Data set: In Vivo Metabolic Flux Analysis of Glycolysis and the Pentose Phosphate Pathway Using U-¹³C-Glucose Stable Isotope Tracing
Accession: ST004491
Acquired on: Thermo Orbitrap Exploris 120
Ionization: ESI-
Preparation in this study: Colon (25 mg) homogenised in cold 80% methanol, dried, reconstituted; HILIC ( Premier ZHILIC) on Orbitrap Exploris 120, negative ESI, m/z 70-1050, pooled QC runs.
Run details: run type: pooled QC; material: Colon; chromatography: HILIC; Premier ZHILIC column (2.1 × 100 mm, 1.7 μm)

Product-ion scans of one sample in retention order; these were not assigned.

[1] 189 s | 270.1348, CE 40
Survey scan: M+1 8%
202.079:100 203.087:99 201.072:37 270.135:9 138.069:4 259.720:4 244.001:3 77.000:3

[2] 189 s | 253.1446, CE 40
202.079:100 203.087:96 201.071:38 209.155:11 126.113:3

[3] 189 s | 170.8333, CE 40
170.833:100 89.024:71 66.010:27 145.027:24 57.973:14 158.126:14 96.959:14 161.128:13

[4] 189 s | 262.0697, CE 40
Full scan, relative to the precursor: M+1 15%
202.079:100 203.087:87 201.072:34 180.067:15 202.054:3 163.041:3 119.051:3 73.907:3 69.080:3

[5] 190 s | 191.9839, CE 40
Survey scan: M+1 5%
59.014:100 105.000:39 158.681:38 50.305:37 156.978:34

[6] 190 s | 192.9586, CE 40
59.014:100 174.901:48 150.949:36 178.994:29 83.031:27 76.015:26

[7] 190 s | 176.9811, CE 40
59.353:100 65.980:100 52.207:92 151.985:88

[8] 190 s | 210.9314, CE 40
202.079:100 203.087:97 201.071:38 59.014:9 107.928:7 154.063:5 167.145:4 66.072:4 109.918:3

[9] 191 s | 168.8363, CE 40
168.836:100 126.904:9 124.920:8

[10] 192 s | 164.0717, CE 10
163.840:100 164.071:1 163.804:1 163.897:1 163.876:1 163.794:1

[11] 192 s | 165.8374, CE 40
165.837:100 165.800:1 165.894:1 165.874:1

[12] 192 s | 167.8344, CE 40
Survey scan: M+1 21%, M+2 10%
167.834:100 132.868:3

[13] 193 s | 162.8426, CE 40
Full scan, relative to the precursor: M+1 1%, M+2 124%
162.842:100 127.874:1

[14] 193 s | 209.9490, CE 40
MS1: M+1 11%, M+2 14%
61.988:100 209.949:38 202.079:19 203.087:16 201.072:6

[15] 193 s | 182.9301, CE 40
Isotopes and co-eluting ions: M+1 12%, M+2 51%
61.988:100 182.930:42

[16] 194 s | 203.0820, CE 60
165.837:100 167.834:87 201.072:60 59.014:46 144.870:10 87.057:9

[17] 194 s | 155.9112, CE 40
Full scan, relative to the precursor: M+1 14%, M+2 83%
61.988:100 155.911:60

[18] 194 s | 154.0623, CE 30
154.062:100 93.046:24

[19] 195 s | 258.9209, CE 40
214.914:100 258.921:85 240.911:72 202.079:54 203.087:47 201.072:20 180.859:7 240.873:6 215.914:4 240.942:4

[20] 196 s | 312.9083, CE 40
276.932:100 202.079:100 203.087:99 201.072:38 258.922:12 214.915:6 276.969:6 240.913:6 57.959:4 276.876:4 90.964:4

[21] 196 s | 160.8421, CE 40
160.842:100 116.928:19 66.010:6 145.027:5 118.016:4 142.925:4 118.927:4 116.948:3 116.918:2 61.988:2 152.012:1 93.021:1 69.972:1

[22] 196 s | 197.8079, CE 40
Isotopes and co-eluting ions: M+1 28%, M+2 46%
162.839:100 197.808:66 160.842:35 179.947:6

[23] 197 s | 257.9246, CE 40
203.087:100 202.079:99 214.914:53 257.925:41 201.071:35 239.914:34 221.842:23 219.846:12 118.842:4 239.870:4 70.066:4 66.009:4 66.978:3 126.899:3

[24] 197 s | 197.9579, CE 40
162.839:100 197.958:42 160.842:36 163.841:7 179.948:7 72.944:3 179.984:3

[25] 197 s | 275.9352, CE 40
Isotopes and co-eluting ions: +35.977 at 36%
202.079:100 203.087:93 201.071:34 165.838:8 275.938:8 207.965:4 90.028:4 215.802:3

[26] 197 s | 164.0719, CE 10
163.840:100 164.072:1 163.804:1 163.897:1 163.876:1 163.794:1

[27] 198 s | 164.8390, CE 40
164.839:100 75.009:1

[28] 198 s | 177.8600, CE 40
177.860:100 160.061:4 84.045:3

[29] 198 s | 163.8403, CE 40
163.840:100 147.045:1

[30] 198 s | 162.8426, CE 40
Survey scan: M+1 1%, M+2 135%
162.842:100 127.874:1

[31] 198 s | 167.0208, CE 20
148.973:100 167.021:30

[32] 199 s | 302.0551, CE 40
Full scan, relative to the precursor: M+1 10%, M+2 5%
96.960:100 302.056:78 202.079:52 203.087:48 201.071:19 59.014:8 114.056:3

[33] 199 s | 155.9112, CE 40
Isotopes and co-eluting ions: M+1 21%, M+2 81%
61.988:100 155.911:58

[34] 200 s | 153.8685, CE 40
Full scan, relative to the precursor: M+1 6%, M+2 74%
153.869:100 72.942:2 116.891:2

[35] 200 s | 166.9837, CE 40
166.984:100 148.973:94 138.953:24 120.942:16 131.867:9

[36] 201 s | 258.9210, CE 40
214.914:100 258.921:72 240.911:59 202.079:38 203.087:30 201.072:14 240.873:5 180.860:4 215.914:4

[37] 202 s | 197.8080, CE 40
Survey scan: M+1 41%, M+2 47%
162.839:100 197.808:68 160.842:40

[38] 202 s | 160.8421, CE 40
160.842:100 116.929:38 118.016:7 142.925:6 66.010:6 61.988:5 145.027:4 118.927:4 73.029:2

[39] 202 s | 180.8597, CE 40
180.859:100 84.894:1

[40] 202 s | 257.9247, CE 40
221.843:100 202.079:89 203.087:85 219.846:39 201.072:37 214.915:24 257.925:18 239.915:15 179.861:6 216.233:4 184.877:4 72.096:4 173.111:3

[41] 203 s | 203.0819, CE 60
201.071:100 165.838:96 167.834:91 59.014:64

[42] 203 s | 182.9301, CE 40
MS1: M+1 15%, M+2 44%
61.988:100 182.930:39

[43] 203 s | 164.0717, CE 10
163.840:100 164.071:2 163.804:1 163.876:1 163.897:1 163.794:1

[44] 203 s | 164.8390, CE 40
164.839:100 129.869:1 75.008:1 127.874:1

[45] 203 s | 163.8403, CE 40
163.840:100 147.045:1 128.873:1

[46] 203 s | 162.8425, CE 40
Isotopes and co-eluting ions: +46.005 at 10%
162.842:100 135.043:2 116.922:1 66.010:1 102.034:1 103.049:1 68.922:1

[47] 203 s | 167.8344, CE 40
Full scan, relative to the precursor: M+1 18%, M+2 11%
167.834:100 132.868:5 82.954:1 60.996:1

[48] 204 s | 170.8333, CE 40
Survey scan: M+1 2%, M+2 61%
170.833:100 128.901:8 89.024:5 127.076:5 66.010:4 62.045:4 145.027:3 130.091:3

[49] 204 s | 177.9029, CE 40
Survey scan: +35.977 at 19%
177.903:100 105.107:14 86.039:13 61.989:13

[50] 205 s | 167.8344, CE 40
126.904:100 94.911:80 124.922:60 56.355:52 67.576:48

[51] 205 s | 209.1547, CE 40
202.079:100 203.087:86 201.071:29 209.154:26 142.999:5 50.048:4 79.023:4 96.083:4 65.015:3 74.873:3 203.051:3

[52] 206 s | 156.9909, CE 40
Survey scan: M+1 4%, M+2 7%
59.014:100

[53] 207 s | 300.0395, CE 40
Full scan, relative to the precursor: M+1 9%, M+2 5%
202.079:100 203.087:93 201.072:30 300.040:5 59.014:4 198.991:4 96.960:3

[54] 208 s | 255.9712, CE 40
59.014:100 202.079:79 203.087:79 60.017:43 201.071:26 157.994:7 156.991:6

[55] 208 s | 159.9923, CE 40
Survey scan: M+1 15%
133.027:100 59.014:95 60.017:91 61.989:60 66.010:17 118.017:8 90.010:8 93.021:7 61.018:7 62.022:6

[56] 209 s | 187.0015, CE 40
89.025:100 145.098:13 156.809:12

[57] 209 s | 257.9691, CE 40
202.079:100 203.087:99 201.072:34 59.014:33 60.017:13 61.989:9

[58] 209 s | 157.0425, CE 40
59.014:100

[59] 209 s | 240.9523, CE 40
203.087:100 202.079:99 201.072:44 59.014:18 231.107:5 104.865:4 161.158:4 54.987:4 59.079:4

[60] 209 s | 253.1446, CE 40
202.079:100 203.087:83 201.072:34 209.155:4 51.072:3

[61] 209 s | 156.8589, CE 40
59.014:100

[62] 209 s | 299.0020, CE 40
202.079:100 203.087:84 201.072:38 59.014:12 201.026:9

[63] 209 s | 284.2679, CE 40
202.079:100 203.087:85 201.072:35 284.269:16 275.176:3
